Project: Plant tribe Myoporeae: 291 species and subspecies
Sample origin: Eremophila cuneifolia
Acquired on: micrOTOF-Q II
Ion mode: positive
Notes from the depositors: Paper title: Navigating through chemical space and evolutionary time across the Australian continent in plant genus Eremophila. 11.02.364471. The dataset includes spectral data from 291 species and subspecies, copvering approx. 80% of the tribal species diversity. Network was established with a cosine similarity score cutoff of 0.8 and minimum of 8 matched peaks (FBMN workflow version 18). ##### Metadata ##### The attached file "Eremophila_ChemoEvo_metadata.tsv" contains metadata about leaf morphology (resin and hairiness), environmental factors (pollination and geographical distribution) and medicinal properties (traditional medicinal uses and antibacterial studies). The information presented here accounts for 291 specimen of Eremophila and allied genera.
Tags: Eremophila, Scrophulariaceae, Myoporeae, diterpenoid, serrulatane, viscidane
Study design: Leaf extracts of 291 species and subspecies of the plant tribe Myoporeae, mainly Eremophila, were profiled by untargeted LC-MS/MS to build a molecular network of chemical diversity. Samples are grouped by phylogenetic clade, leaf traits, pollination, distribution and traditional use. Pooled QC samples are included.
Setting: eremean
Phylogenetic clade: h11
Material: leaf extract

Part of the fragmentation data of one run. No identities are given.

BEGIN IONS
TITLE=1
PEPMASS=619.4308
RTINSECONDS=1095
83.083 5
93.045 5
111.118 7
127.113 7
131.085 14
145.102 24
146.103 7
149.065 6
157.103 6
159.111 6
173.095 7
185.133 5
199.144 23
240.172 5
246.153 5
248.191 6
255.207 14
256.211 6
273.221 29
274.219 9
283.201 6
285.075 6
301.215 11
303.227 5
381.272 5
540.370 5
551.555 6
619.433 100
END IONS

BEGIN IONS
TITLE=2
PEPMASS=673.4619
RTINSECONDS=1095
127.111 2
131.086 8
145.100 9
159.116 3
171.116 2
185.131 2
189.086 2
199.148 5
255.210 25
256.214 5
273.220 51
274.223 10
301.216 50
302.219 11
319.224 17
320.229 5
573.433 3
619.432 100
620.434 49
621.438 9
637.446 5
638.448 2
END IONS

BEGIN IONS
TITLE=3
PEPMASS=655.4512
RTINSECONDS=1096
105.078 6
109.098 14
127.116 8
131.085 11
143.082 12
145.099 14
157.102 7
159.114 9
171.114 17
173.127 6
185.130 12
199.150 21
211.112 6
213.157 7
241.293 6
255.206 45
256.214 16
257.235 10
273.219 77
274.221 20
299.194 10
301.212 65
302.216 23
317.223 10
319.226 30
335.219 14
619.432 100
620.426 35
621.426 11
635.439 8
637.448 49
638.454 26
638.812 7
639.453 14
640.482 9
655.455 96
END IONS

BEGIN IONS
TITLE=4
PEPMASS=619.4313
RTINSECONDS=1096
83.083 5
105.071 6
131.088 21
137.132 4
143.085 4
144.084 4
145.103 9
146.102 4
147.070 4
157.103 10
159.116 4
171.115 9
185.140 6
187.151 5
189.094 9
191.129 4
199.141 7
199.179 5
200.164 6
203.111 4
246.141 6
255.211 23
256.211 4
273.219 33
274.225 8
299.203 7
301.217 14
302.213 7
319.227 4
619.433 100
END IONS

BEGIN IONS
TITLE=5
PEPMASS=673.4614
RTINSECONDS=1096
131.086 4
143.087 2
145.101 8
159.115 2
199.146 4
255.209 25
256.212 6
273.220 44
274.224 8
301.215 45
302.219 9
319.226 15
320.231 3
619.434 100
620.436 45
621.435 7
637.439 4
END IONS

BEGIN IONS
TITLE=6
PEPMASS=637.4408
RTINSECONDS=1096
95.089 5
105.070 6
109.099 6
127.110 6
131.087 14
143.085 7
145.101 24
146.102 4
149.063 5
157.101 4
159.114 11
171.119 10
185.130 7
187.143 4
188.151 4
199.149 12
218.199 4
231.145 6
245.149 7
255.211 41
256.214 8
259.175 4
265.194 4
273.221 53
274.222 13
283.202 5
301.215 43
302.221 11
303.213 5
319.226 5
573.420 4
619.434 100
620.440 42
621.432 9
621.488 7
637.438 36
END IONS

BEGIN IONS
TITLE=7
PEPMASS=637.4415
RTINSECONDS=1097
69.073 4
83.084 3
105.068 7
125.132 4
127.110 9
131.085 14
132.088 3
143.086 5
145.101 17
157.095 6
159.153 4
171.113 11
173.132 6
175.072 5
175.148 5
185.129 7
187.149 5
189.086 6
199.147 14
200.154 3
201.162 5
231.133 4
245.150 7
255.208 47
256.219 8
273.221 84
274.228 18
283.211 6
301.215 59
302.211 14
303.232 3
319.229 8
619.435 100
620.436 46
621.447 8
637.442 38
END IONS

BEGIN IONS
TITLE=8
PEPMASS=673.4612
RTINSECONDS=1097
127.110 2
131.085 7
145.100 9
159.118 2
171.117 2
199.148 6
255.210 30
256.213 5
273.220 54
274.222 8
299.202 2
301.215 49
302.219 9
319.226 20
320.230 5
619.433 100
620.436 48
621.436 8
637.447 4
END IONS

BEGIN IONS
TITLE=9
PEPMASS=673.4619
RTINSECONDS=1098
109.099 2
131.084 7
143.085 2
145.100 7
159.119 2
171.118 2
185.132 2
187.147 2
199.147 4
255.210 22
256.214 4
273.220 50
274.225 11
301.215 49
302.218 9
319.227 16
320.227 5
619.434 100
620.436 45
621.441 8
637.447 4
END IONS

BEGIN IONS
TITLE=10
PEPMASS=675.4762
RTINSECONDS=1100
105.070 3
127.109 4
131.084 13
143.085 4
145.101 11
159.113 4
185.128 4
187.149 3
189.093 5
199.146 10
200.149 3
245.154 2
255.210 36
256.212 14
273.221 80
274.225 33
275.232 5
283.210 3
285.225 3
299.197 3
301.216 84
302.219 25
303.228 9
319.228 41
319.314 3
320.231 14
321.230 3
573.425 3
601.424 3
619.434 100
620.438 92
621.438 25
622.440 7
637.442 4
638.448 4
639.448 3
END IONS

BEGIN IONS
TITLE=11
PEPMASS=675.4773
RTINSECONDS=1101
105.070 3
109.100 4
113.095 4
127.119 5
131.087 10
132.083 3
143.086 4
145.100 14
146.104 4
159.114 6
171.125 5
172.117 2
189.095 4
199.150 7
255.210 32
256.210 9
257.227 4
273.220 77
274.223 28
275.232 5
283.231 2
285.219 5
301.216 100
302.220 29
303.229 7
319.226 45
320.225 14
321.230 4
574.436 2
619.436 81
620.439 82
621.440 23
622.451 4
637.447 7
638.451 5
639.457 3
END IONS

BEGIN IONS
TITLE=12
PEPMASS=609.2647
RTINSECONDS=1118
145.099 5
231.146 5
238.176 5
273.220 6
305.253 5
547.580 6
593.460 6
607.432 11
607.550 9
609.263 100
END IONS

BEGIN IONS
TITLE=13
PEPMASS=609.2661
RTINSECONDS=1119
95.087 7
187.147 5
255.160 5
255.209 6
273.215 5
293.253 6
559.423 7
591.480 6
607.433 15
609.267 100
END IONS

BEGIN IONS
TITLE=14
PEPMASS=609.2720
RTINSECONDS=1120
80.868 13
181.099 7
189.157 10
205.131 5
255.191 9
257.132 7
259.189 7
273.222 7
291.239 6
301.218 6
574.403 9
594.450 6
607.447 5
607.506 7
609.270 100
END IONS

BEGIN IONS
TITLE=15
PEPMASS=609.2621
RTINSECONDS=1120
83.044 68
127.110 89
177.076 99
273.228 87
331.282 100
557.453 92
590.448 86
END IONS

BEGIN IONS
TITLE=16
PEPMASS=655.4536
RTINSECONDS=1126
127.112 6
131.089 8
132.122 5
133.099 5
143.086 5
145.100 8
159.112 6
163.108 6
171.122 5
185.174 5
187.141 9
199.151 11
221.102 4
255.215 28
269.216 5
273.220 70
274.218 8
277.226 4
285.223 9
289.221 5
299.206 15
301.216 27
303.187 7
303.264 7
319.233 17
320.232 7
429.299 5
587.437 8
605.423 5
617.345 5
637.437 55
637.593 7
638.464 26
639.446 11
639.543 5
655.454 100
END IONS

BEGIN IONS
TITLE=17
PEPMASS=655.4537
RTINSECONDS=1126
95.083 5
96.086 5
105.068 6
109.102 7
121.099 5
131.087 11
131.119 5
143.088 6
145.100 13
171.115 6
187.147 4
199.151 5
213.157 5
245.158 5
255.213 17
256.208 5
273.223 37
274.220 14
287.199 4
289.193 5
299.198 6
301.218 30
302.215 4
302.254 5
315.200 5
319.234 10
336.200 5
562.436 5
605.439 6
619.438 5
620.451 6
621.420 5
637.447 57
638.444 34
639.458 8
655.456 100
END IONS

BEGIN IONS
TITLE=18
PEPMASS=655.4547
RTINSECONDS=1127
95.085 6
105.075 5
106.067 3
109.098 6
131.084 13
145.102 11
146.102 3
171.116 5
173.135 3
177.052 4
185.135 8
187.148 5
199.153 6
218.941 4
245.159 7
255.212 19
256.219 4
273.219 37
274.230 5
275.215 4
283.205 5
285.227 4
299.203 7
301.221 26
302.223 13
303.228 3
303.300 3
317.211 4
319.228 8
603.450 4
619.444 5
637.445 67
638.451 27
639.446 8
639.577 3
655.456 100
END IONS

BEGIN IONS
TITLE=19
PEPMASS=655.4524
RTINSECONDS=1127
77.046 4
105.064 4
127.109 8
131.085 13
143.085 13
145.100 12
157.099 5
171.117 9
175.154 5
185.130 7
187.146 6
195.180 5
199.147 6
200.149 4
200.208 5
222.243 4
231.163 4
245.142 7
255.210 25
273.223 44
274.224 12
283.203 5
285.208 4
299.223 8
301.218 21
302.222 5
303.185 4
319.237 10
601.422 5
605.408 4
619.415 8
637.443 88
638.450 34
639.456 7
639.529 5
655.458 100
END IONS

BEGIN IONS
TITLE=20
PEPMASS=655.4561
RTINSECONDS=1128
105.067 5
111.126 3
127.112 7
131.085 7
143.085 5
145.101 12
149.055 3
159.116 3
171.116 4
185.126 3
187.157 4
199.145 11
201.160 5
213.167 4
255.215 15
273.222 33
273.310 4
274.223 8
285.216 6
299.199 5
301.215 24
302.230 3
319.233 8
320.222 8
321.278 3
355.256 3
465.732 3
617.429 4
619.433 7
620.470 4
637.439 87
637.665 3
638.445 39
638.628 4
639.463 8
655.454 100
END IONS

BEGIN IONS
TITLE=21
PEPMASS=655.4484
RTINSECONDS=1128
105.070 8
107.083 3
109.106 4
123.116 4
131.086 8
137.128 3
143.082 5
145.100 13
146.098 4
157.100 6
171.118 5
185.131 6
199.151 4
215.134 4
215.181 3
231.161 4
245.150 4
253.204 4
255.207 16
256.229 4
259.204 3
273.220 37
274.218 8
299.190 5
301.220 20
302.192 4
318.207 4
319.221 7
576.423 3
605.446 4
619.432 7
637.452 73
637.624 7
638.445 32
639.460 5
655.451 100
END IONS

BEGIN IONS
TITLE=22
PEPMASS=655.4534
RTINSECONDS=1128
105.068 5
127.113 4
131.086 4
143.091 5
145.099 9
157.095 6
159.117 14
173.130 4
187.145 4
189.168 3
193.155 4
199.148 9
245.154 4
255.207 22
255.253 3
271.168 3
271.205 3
273.221 34
274.209 5
285.219 6
301.216 36
301.310 5
302.203 8
315.185 5
318.206 4
319.229 10
321.253 4
395.131 3
523.319 3
605.410 4
619.431 4
621.456 4
637.440 75
638.444 31
639.475 11
655.451 100
END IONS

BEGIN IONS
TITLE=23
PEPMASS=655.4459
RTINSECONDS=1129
69.080 4
95.085 4
121.082 3
125.135 3
131.084 11
133.100 3
143.087 5
145.103 7
165.071 4
171.119 3
187.144 5
187.178 4
191.102 4
199.153 7
201.163 6
229.145 3
231.171 3
245.149 4
255.212 13
273.220 37
274.226 10
285.213 4
293.242 3
301.214 22
302.219 4
305.212 4
317.223 5
319.222 8
320.218 6
335.244 4
499.379 3
573.437 3
619.430 8
637.442 56
638.453 24
655.452 100
END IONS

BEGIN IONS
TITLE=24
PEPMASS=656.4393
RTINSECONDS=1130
71.049 7
127.108 8
131.085 18
145.096 25
173.121 7
185.135 9
199.146 12
227.146 6
255.211 40
256.211 9
273.219 61
274.225 7
285.212 6
299.234 7
301.217 39
303.199 7
304.172 6
307.211 8
315.209 6
319.226 14
335.255 6
337.187 7
419.338 6
486.321 6
603.451 6
604.411 6
619.442 9
620.458 6
620.686 6
622.440 6
636.405 6
637.443 100
638.448 49
639.450 14
END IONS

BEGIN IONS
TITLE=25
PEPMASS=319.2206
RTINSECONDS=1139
69.068 38
71.047 34
81.070 15
91.054 22
93.068 23
95.087 22
105.071 100
107.049 11
109.102 20
113.094 11
119.087 17
121.100 11
127.109 20
129.066 12
131.085 55
133.098 28
135.115 11
143.087 43
144.091 10
145.100 63
146.100 11
147.078 18
157.100 32
159.113 24
161.094 12
171.117 37
173.142 10
175.145 10
185.136 15
187.147 97
188.152 17
199.148 27
201.159 19
213.171 11
255.211 28
273.217 20
END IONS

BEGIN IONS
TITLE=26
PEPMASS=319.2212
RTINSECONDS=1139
69.072 11
71.049 25
79.051 10
81.070 24
91.054 22
93.070 14
95.085 14
105.068 100
107.085 18
109.101 18
117.070 12
119.083 12
121.100 15
127.110 24
129.071 13
131.085 57
132.091 10
133.100 37
135.113 11
143.086 49
145.101 74
146.102 13
147.083 16
147.115 22
157.101 22
159.118 25
161.099 9
171.115 34
172.122 10
185.131 33
187.149 77
188.150 14
199.146 28
255.214 17
273.216 20
301.208 10
END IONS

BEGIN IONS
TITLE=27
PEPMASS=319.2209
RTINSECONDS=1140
69.070 13
71.048 20
81.068 11
91.054 22
93.070 14
95.085 30
105.069 100
107.084 13
109.100 18
117.074 10
119.084 19
121.101 12
127.111 21
129.067 14
131.085 72
133.103 30
143.084 49
144.086 10
145.100 81
146.105 13
147.087 11
147.115 22
157.102 31
159.115 21
161.099 15
161.130 12
171.119 40
172.121 11
173.134 16
185.132 23
187.148 93
188.149 10
189.158 9
199.147 31
255.210 14
273.221 14
END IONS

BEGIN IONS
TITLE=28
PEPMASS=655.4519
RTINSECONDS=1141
105.073 2
113.132 3
127.113 5
131.085 6
145.100 5
171.114 2
187.142 4
189.094 2
199.148 4
255.212 27
256.214 9
273.220 78
274.222 18
301.213 100
302.219 18
303.229 3
319.225 53
320.232 12
321.229 2
337.238 4
END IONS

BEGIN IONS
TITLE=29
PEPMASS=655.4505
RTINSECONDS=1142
127.110 7
131.085 7
133.100 2
145.099 8
157.099 3
159.113 4
171.118 2
187.143 3
199.149 6
255.208 30
256.213 7
273.220 77
274.221 17
275.255 2
301.216 100
301.326 2
302.219 23
319.226 55
320.232 16
337.238 5
END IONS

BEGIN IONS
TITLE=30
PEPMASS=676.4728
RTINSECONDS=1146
71.050 8
127.112 14
131.092 6
145.106 7
146.104 10
159.141 8
173.130 10
187.156 8
255.212 31
256.208 12
261.247 6
273.218 79
274.228 25
275.229 6
281.211 9
288.237 7
292.216 8
301.214 100
302.219 47
303.240 5
305.206 20
306.216 8
307.197 6
319.225 50
320.232 31
321.217 8
323.220 97
324.222 21
339.212 6
341.249 17
342.238 7
497.298 6
END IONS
